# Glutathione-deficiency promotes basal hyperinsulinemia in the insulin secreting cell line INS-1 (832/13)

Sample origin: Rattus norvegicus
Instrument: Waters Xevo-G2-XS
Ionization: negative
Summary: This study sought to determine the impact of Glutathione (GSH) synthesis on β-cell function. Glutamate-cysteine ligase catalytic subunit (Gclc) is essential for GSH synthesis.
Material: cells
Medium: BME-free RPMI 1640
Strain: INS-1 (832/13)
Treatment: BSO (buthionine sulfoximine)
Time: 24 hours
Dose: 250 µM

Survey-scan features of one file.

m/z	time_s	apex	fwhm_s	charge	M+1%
1198.269	492	7.1e4	3	-	-
1048.484	492	3.7e4	3	1	22
1118.657	492	2.4e4	3	-	-
931.875	492	2.0e4	2	-	-
1048.733	492	1.5e4	3	-	-
1119.781	492	1.3e4	3	-	-
1129.124	492	1.2e4	2	-	-
988.983	492	1.1e4	3	1	39
1058.552	492	1.0e4	3	-	-
1117.248	492	9.4e3	3	-	-
1049.925	492	7.7e3	2	-	-
1121.319	492	6.6e3	2	1	74
932.816	492	6.1e3	3	-	-
1049.796	492	9.8e3	2	-	-
996.104	492	8.9e3	2	-	-
932.096	492	8.0e3	2	-	-
1129.384	492	7.6e3	3	-	-
933.819	492	6.5e3	3	-	-
1117.386	492	5.6e3	1	-	-
1058.676	493	7.2e3	3	-	-
232.925	493	1.7e4	5	-	-
1128.324	495	6.0e3	3	-	-
477.188	497	1.1e4	30	-	-
280.101	497	6.6e3	3	-	-
192.022	497	1.6e4	31	-	-
339.198	498	5.4e3	4	-	-
401.068	498	6.6e3	41	1	19
387.046	499	1.2e4	26	1	20
111.008	499	4.7e4	29	1	6
248.973	500	6.8e3	24	-	-
234.914	502	4.3e4	27	-	-
294.879	502	1.3e4	11	-	-
252.924	502	5.8e3	8	-	-
312.891	502	7.6e3	26	-	-
174.949	502	2.7e4	85	-	-
232.925	504	1.7e4	7	-	-
280.101	504	6.8e3	3	-	-
132.866	505	1.1e4	3	-	-
134.865	505	1.2e4	3	-	-
343.994	508	1.5e4	17	-	-
294.879	508	1.1e4	5	-	-
280.105	508	7.6e3	3	-	-
280.101	511	7.6e3	3	-	-
132.029	511	7.8e3	65	-	-
308.099	512	2.6e4	74	-	-
256.903	514	5.5e3	22	-	-
237.090	517	5.6e4	78	-	-
248.973	518	6.0e3	5	-	-
248.970	519	5.8e3	3	-	-
280.105	523	1.0e4	8	1	15
256.962	524	6.9e3	7	-	-
309.102	524	5.2e3	93	-	-
255.232	527	7.7e3	94	-	-
683.269	528	1.4e4	5	1	28
280.101	531	8.8e3	6	-	-
274.879	533	6.4e3	5	-	-
256.958	534	9.5e3	2	-	-
286.910	535	5.8e3	17	-	-
232.922	536	5.1e4	7	-	-
286.914	537	6.9e3	3	-	-
274.883	538	7.3e3	6	-	-
280.105	539	7.9e3	16	-	-
255.235	540	8.7e3	3	-	-
307.114	541	9.8e3	4	-	-
286.914	541	7.2e3	7	-	-
286.910	542	7.1e3	5	-	-
307.113	544	9.3e3	12	-	-
274.883	545	8.6e3	7	-	-
274.879	549	9.2e3	7	-	-
307.150	550	9.2e3	7	-	-
233.926	551	8.8e3	4	-	-
274.883	552	9.8e3	5	-	-
221.031	554	5.6e3	28	-	-
280.101	554	7.0e3	4	-	-
234.914	556	2.4e4	4	-	-
255.232	557	9.7e3	31	-	-
234.917	558	2.4e4	20	-	-
307.115	558	8.7e3	5	-	-
265.146	559	5.9e3	9	-	-
286.914	560	9.1e3	3	-	-
280.105	560	7.1e3	19	-	-
294.884	560	9.9e3	62	-	-
177.902	560	5.9e3	66	-	-
280.101	560	6.5e3	3	-	-
255.235	560	1.0e4	2	1	17
194.906	561	1.8e4	59	-	-
286.910	563	8.8e3	20	-	-
286.914	563	8.7e3	6	-	-
274.883	565	1.0e4	13	-	-
307.114	566	8.5e3	11	-	-
201.024	567	8.2e3	19	-	-
307.150	567	8.2e3	3	-	-
156.943	568	5.2e3	55	-	-
196.993	571	4.6e4	64	-	-
173.956	572	2.0e4	55	-	-
154.946	572	7.9e4	61	-	-
221.031	573	5.7e3	23	-	-
292.891	573	3.8e4	41	-	-
256.962	573	1.7e4	53	-	-
274.879	573	1.4e4	14	-	-
233.923	573	1.2e4	30	-	-
370.868	573	1.0e4	33	-	-
310.901	573	7.7e3	41	1	21
197.994	573	6.1e3	42	-	-
258.922	573	5.2e3	9	-	-
336.898	574	7.4e3	48	-	-
155.946	574	6.5e3	62	-	-
293.890	574	7.6e3	38	-	-
208.934	575	1.3e4	59	-	-
286.914	575	1.1e4	7	-	-
286.910	575	1.1e4	10	1	16
210.931	575	5.7e3	56	-	-
286.910	578	9.9e3	5	-	-
214.913	578	7.3e3	58	-	-
297.153	581	1.6e4	15	-	-
426.260	582	9.3e3	11	-	-
473.282	582	5.4e3	12	-	-
183.011	582	7.0e3	10	1	12
337.204	583	6.7e4	9	1	14
293.179	583	3.5e4	11	-	-
325.514	583	1.7e4	6	-	-
513.310	583	1.5e4	11	-	-
421.225	583	1.2e4	12	1	23
557.336	583	7.5e3	10	-	-
425.258	583	4.6e4	10	-	-
265.146	583	1.1e4	15	-	-
307.195	583	7.9e3	10	1	18
417.210	583	5.5e3	11	1	34
381.232	583	6.3e4	10	1	17
469.284	583	2.7e4	10	1	22
282.254	583	1.0e4	5	-	-
340.203	583	6.6e4	10	-	-
341.199	583	1.6e4	11	-	-
281.247	585	7.0e4	13	1	16
295.264	587	2.4e4	22	1	22
269.249	587	1.0e4	13	1	19
283.263	587	6.0e4	9	-	-
248.973	593	6.3e4	39	-	-
269.246	596	6.1e3	4	-	-
282.254	598	5.8e3	5	-	-
212.223	600	3.3e4	36	-	-
212.339	600	9.7e3	14	-	-
95.978	604	1.9e4	34	-	-
92.963	604	9.8e3	36	-	-
178.983	605	2.7e4	31	1	13
221.031	605	2.6e4	8	-	-
96.976	605	1.5e4	24	-	-
173.957	605	1.4e4	16	-	-
174.954	605	1.2e4	18	-	-
256.962	605	2.0e4	18	1	18
78.959	605	8.1e3	25	-	-
242.104	605	6.3e3	10	-	-
140.998	605	5.4e3	36	1	10
77.968	605	7.7e3	26	-	-
198.991	605	8.2e3	20	-	-
232.925	607	2.9e4	9	-	-
282.251	608	6.1e3	5	-	-
282.251	610	7.6e3	69	-	-
269.249	612	8.5e3	9	-	-
254.983	613	7.3e3	45	-	-
269.249	618	7.3e3	9	-	-
426.021	619	6.1e3	22	-	-
221.028	620	1.2e4	8	-	-
232.925	621	1.7e4	3	-	-
337.200	623	5.8e3	2	-	-
135.944	625	9.6e3	77	-	-
221.031	625	1.0e4	7	1	18
235.074	627	5.7e3	25	-	-
269.246	628	5.9e3	4	-	-
232.922	629	1.5e4	4	-	-
221.028	629	9.6e3	4	-	-
265.146	630	1.1e4	20	-	-
238.094	631	6.9e3	15	-	-
221.031	633	9.6e3	24	-	-
269.246	635	5.5e3	5	-	-
232.925	637	1.8e4	13	-	-
337.204	637	6.1e3	38	-	-
256.958	638	9.0e3	8	-	-
269.249	638	5.7e3	11	-	-
256.962	640	8.8e3	19	-	-
232.925	643	1.6e4	11	-	-
265.146	644	1.3e4	20	-	-
238.094	645	5.6e3	9	-	-
221.028	648	7.6e3	6	1	21
269.249	650	6.3e3	9	-	-
232.922	652	1.5e4	5	-	-
269.246	653	5.9e3	5	-	-
265.146	656	1.3e4	27	-	-
221.031	658	6.5e3	2	-	-
238.094	663	5.2e3	4	-	-
221.028	664	6.0e3	2	-	-
256.958	664	8.7e3	4	-	-
282.254	665	5.8e3	4	-	-
221.031	665	5.6e3	4	-	-
232.925	667	1.9e4	15	-	-
232.922	668	1.7e4	4	-	-
269.249	672	6.2e3	19	-	-
256.962	673	1.0e4	16	-	-
269.246	673	6.3e3	14	-	-
221.028	678	5.5e3	2	-	-
269.246	682	5.7e3	3	-	-
265.146	686	1.4e4	26	-	-
269.246	690	5.9e3	3	-	-
232.925	691	2.9e4	5	-	-
135.970	694	5.9e3	9	-	-
221.028	697	5.7e3	4	-	-
282.251	700	6.0e3	27	-	-
254.905	701	7.9e3	32	-	-
269.246	701	6.0e3	3	-	-
254.908	702	8.0e3	3	-	-
269.246	704	6.1e3	2	-	-
282.254	707	5.9e3	5	-	-
254.905	710	8.9e3	7	-	-
254.908	711	9.3e3	2	-	-
234.923	711	5.1e3	21	-	-
233.923	711	6.2e3	8	-	-
282.251	712	6.2e3	6	-	-
